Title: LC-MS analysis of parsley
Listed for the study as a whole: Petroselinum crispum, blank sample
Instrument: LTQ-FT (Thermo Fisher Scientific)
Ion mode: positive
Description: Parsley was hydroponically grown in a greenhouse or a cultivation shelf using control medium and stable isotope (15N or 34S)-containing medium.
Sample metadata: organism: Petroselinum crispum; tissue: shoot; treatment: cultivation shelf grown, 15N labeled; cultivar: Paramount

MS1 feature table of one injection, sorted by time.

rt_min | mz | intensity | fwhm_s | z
27.99 | 402.233 | 4.7e4 | 11 | -
28.17 | 377.142 | 3.8e4 | 13 | 1
28.17 | 382.119 | 3.4e4 | 9 | -
28.23 | 559.196 | 1.3e5 | 13 | 2
28.23 | 709.313 | 8.9e4 | 13 | 1
28.23 | 762.224 | 8.1e4 | 14 | 1
28.23 | 731.295 | 7.5e4 | 14 | 1
28.23 | 1116.379 | 7.0e4 | 13 | 1
28.23 | 912.845 | 6.0e4 | 11 | -
28.23 | 1080.493 | 5.7e4 | 13 | 1
28.23 | 521.224 | 5.1e4 | 18 | 1
28.23 | 1087.425 | 4.8e4 | 13 | 1
28.23 | 728.286 | 4.8e4 | 11 | 2
28.23 | 735.768 | 4.6e4 | 11 | -
28.23 | 691.120 | 4.4e4 | 20 | -
28.23 | 751.287 | 4.4e4 | 9 | 1
28.23 | 614.342 | 4.4e4 | 34 | -
28.23 | 733.271 | 4.0e4 | 14 | 1
28.23 | 898.368 | 3.9e4 | 11 | 2
28.23 | 517.213 | 3.6e4 | 13 | 1
28.26 | 355.160 | 1.2e5 | 13 | 1
28.26 | 875.389 | 9.7e4 | 14 | 1
28.26 | 265.092 | 9.3e4 | 11 | -
28.26 | 577.270 | 8.4e4 | 13 | 1
28.26 | 726.313 | 8.4e4 | 13 | 1
28.26 | 841.355 | 6.2e4 | 11 | 1
28.26 | 427.145 | 6.2e4 | 13 | 1
28.26 | 1089.922 | 5.5e4 | 11 | 2
28.26 | 880.251 | 5.0e4 | 18 | 1
28.26 | 377.142 | 4.5e4 | 9 | 1
28.26 | 905.363 | 4.1e4 | 13 | 2
28.26 | 551.210 | 4.0e4 | 14 | 2
28.26 | 552.906 | 3.9e4 | 24 | -
28.29 | 614.336 | 4.9e4 | 30 | -
28.29 | 691.127 | 4.1e4 | 36 | -
28.32 | 614.330 | 5.4e4 | 22 | -
28.32 | 552.896 | 4.6e4 | 24 | -
28.48 | 431.204 | 3.4e4 | 13 | 1
28.68 | 383.168 | 3.5e4 | 13 | -
28.74 | 655.244 | 1.0e5 | 13 | 1
28.74 | 552.918 | 3.9e4 | 9 | -
28.77 | 333.058 | 1.2e5 | 16 | 1
28.77 | 883.293 | 8.5e4 | 13 | 1
28.77 | 249.061 | 7.6e4 | 18 | -
28.77 | 907.251 | 6.8e4 | 14 | 1
28.77 | 231.050 | 5.1e4 | 16 | -
28.77 | 614.351 | 5.0e4 | 11 | -
28.77 | 552.913 | 4.5e4 | 17 | -
28.77 | 469.109 | 4.3e4 | 13 | 2
28.77 | 763.204 | 3.9e4 | 13 | 2
28.80 | 936.204 | 1.1e5 | 14 | 1
28.80 | 525.145 | 9.4e4 | 14 | 1
28.80 | 479.103 | 8.5e4 | 14 | 1
28.80 | 611.180 | 6.7e4 | 14 | 1
28.80 | 616.157 | 5.4e4 | 14 | 2
28.80 | 571.187 | 4.9e4 | 13 | -
28.80 | 249.059 | 4.3e4 | 18 | -
28.80 | 461.093 | 3.5e4 | 7 | 1
28.83 | 642.109 | 7.3e4 | 18 | 1
28.83 | 340.160 | 6.3e4 | 16 | -
28.83 | 614.327 | 3.5e4 | 16 | -
28.86 | 777.158 | 7.1e4 | 20 | 1
28.86 | 614.334 | 5.2e4 | 16 | -
28.86 | 460.181 | 4.9e4 | 20 | 1
28.86 | 552.902 | 4.7e4 | 16 | -
28.86 | 691.129 | 4.7e4 | 31 | -
28.86 | 461.170 | 4.3e4 | 22 | -
28.89 | 755.273 | 1.1e5 | 16 | 1
28.89 | 691.117 | 4.1e4 | 11 | -
28.97 | 551.246 | 3.7e4 | 11 | 1
29.01 | 463.230 | 6.4e4 | 22 | 1
29.01 | 167.083 | 3.6e4 | 18 | 1
29.04 | 527.225 | 7.4e4 | 15 | 1
29.04 | 519.220 | 4.1e4 | 13 | 1
29.04 | 691.109 | 3.9e4 | 17 | -
29.04 | 552.893 | 3.9e4 | 17 | -
29.07 | 483.199 | 6.6e4 | 11 | 1
29.07 | 614.322 | 4.5e4 | 17 | -
29.26 | 543.155 | 1.2e5 | 12 | 1
29.26 | 655.244 | 1.0e5 | 15 | 1
29.26 | 497.114 | 6.4e4 | 12 | 1
29.26 | 936.204 | 5.0e4 | 12 | 1
29.26 | 249.061 | 4.6e4 | 15 | -
29.26 | 340.160 | 4.3e4 | 17 | 1
29.26 | 614.310 | 4.2e4 | 8 | -
29.29 | 277.092 | 1.3e5 | 15 | 1
29.29 | 666.281 | 8.7e4 | 11 | 1
29.29 | 333.058 | 7.7e4 | 12 | 1
29.29 | 525.145 | 4.1e4 | 15 | 1
29.29 | 611.179 | 3.6e4 | 15 | 1
29.69 | 410.238 | 3.6e4 | 16 | 1
29.73 | 675.307 | 5.7e4 | 14 | 1
29.73 | 403.136 | 5.0e4 | 21 | 1
29.99 | 497.223 | 4.2e4 | 30 | 1
30.43 | 494.187 | 5.0e4 | 14 | 1
30.56 | 367.209 | 3.7e4 | 12 | 1
30.66 | 321.081 | 4.6e4 | 8 | 1
30.72 | 693.317 | 3.5e4 | 11 | 1
30.75 | 413.165 | 1.1e5 | 16 | 1
30.75 | 842.350 | 9.0e4 | 11 | 1
